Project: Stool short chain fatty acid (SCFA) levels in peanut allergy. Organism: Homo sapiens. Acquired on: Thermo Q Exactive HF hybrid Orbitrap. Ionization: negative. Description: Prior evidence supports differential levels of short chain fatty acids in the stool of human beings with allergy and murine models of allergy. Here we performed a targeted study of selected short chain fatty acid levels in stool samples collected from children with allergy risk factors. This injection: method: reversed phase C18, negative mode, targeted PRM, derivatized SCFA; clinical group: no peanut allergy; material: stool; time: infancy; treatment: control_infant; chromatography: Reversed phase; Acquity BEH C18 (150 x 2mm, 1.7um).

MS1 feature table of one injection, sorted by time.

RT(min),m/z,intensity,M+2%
4.02,207.051,2.4e4,-
4.02,212.098,1.3e4,-
4.02,151.050,1.2e4,-
4.02,191.107,1.1e4,-
4.03,189.088,1.5e4,-
4.04,159.886,2.4e4,-
4.05,236.887,2.8e4,-
4.05,426.829,2.6e4,-
4.05,288.859,2.5e4,-
4.05,193.926,2.4e4,-
4.05,335.862,2.4e4,-
4.05,365.815,2.3e4,-
4.05,325.844,2.3e4,-
4.05,176.883,2.1e4,-
4.05,357.839,2.0e4,-
4.05,379.786,1.9e4,-
4.05,262.859,1.9e4,-
4.05,268.868,1.9e4,-
4.05,320.891,1.9e4,-
4.05,408.842,1.7e4,-
4.05,397.826,1.7e4,-
4.05,214.892,1.7e4,-
4.05,437.814,1.7e4,-
4.05,316.779,1.7e4,-
4.05,242.875,1.7e4,-
4.05,232.858,1.7e4,-
4.05,498.784,1.5e4,-
4.05,191.867,1.5e4,-
4.05,324.846,1.5e4,-
4.05,163.928,1.3e4,-
4.06,312.859,2.6e4,-
4.06,174.926,2.6e4,-
4.06,220.849,2.5e4,-
4.06,379.821,2.4e4,-
4.06,388.842,2.4e4,-
4.06,233.856,2.3e4,-
4.06,328.831,2.2e4,-
4.06,223.902,2.0e4,-
4.06,385.834,2.0e4,-
4.06,373.848,1.9e4,-
4.06,378.779,1.9e4,-
4.06,259.856,1.9e4,-
4.06,258.857,1.8e4,-
4.06,286.841,1.5e4,-
4.06,465.824,1.4e4,-
4.06,330.826,1.1e4,-
4.07,474.834,2.7e4,-
4.07,200.880,2.2e4,-
4.07,224.861,2.0e4,-
4.07,242.887,2.0e4,-
4.07,194.905,1.9e4,-
4.07,219.845,1.7e4,-
4.07,319.810,1.5e4,-
4.07,234.856,1.4e4,-
4.07,279.861,1.3e4,-
4.07,219.950,1.2e4,-
4.07,179.902,2.5e4,-
4.07,314.874,2.4e4,-
4.07,251.822,2.3e4,-
4.07,244.900,2.2e4,-
4.07,455.787,2.1e4,-
4.07,161.913,2.0e4,-
4.07,410.843,1.9e4,-
4.07,387.834,1.9e4,-
4.07,207.877,1.6e4,-
4.07,453.821,1.6e4,-
4.07,458.862,1.5e4,-
4.07,325.868,1.4e4,-
4.07,308.890,1.3e4,-
4.07,396.818,1.1e4,-
4.08,237.888,2.8e4,-
4.08,289.890,2.8e4,-
4.08,177.844,2.5e4,-
4.08,195.924,2.1e4,-
4.08,388.800,1.7e4,-
4.08,281.914,1.6e4,-
4.08,346.867,1.6e4,-
4.08,312.865,1.1e4,-
4.08,349.902,1.1e4,-
4.08,193.926,2.7e4,-
4.08,306.859,2.3e4,-
4.08,266.873,2.2e4,-
4.08,165.894,2.0e4,-
4.08,333.895,1.8e4,-
4.08,266.882,1.8e4,-
4.08,186.892,1.6e4,-
4.08,312.888,1.4e4,-
4.08,447.827,1.3e4,-
4.08,484.834,1.3e4,-
4.08,307.861,1.2e4,-
4.08,447.814,1.2e4,-
4.08,211.914,2.3e4,-
4.08,170.832,2.1e4,-
4.08,168.835,1.9e4,-
4.08,150.934,1.8e4,-
4.08,200.890,1.7e4,-
4.08,195.907,1.5e4,-
4.08,314.851,1.4e4,-
4.08,208.837,1.2e4,-
4.08,451.808,1.2e4,-
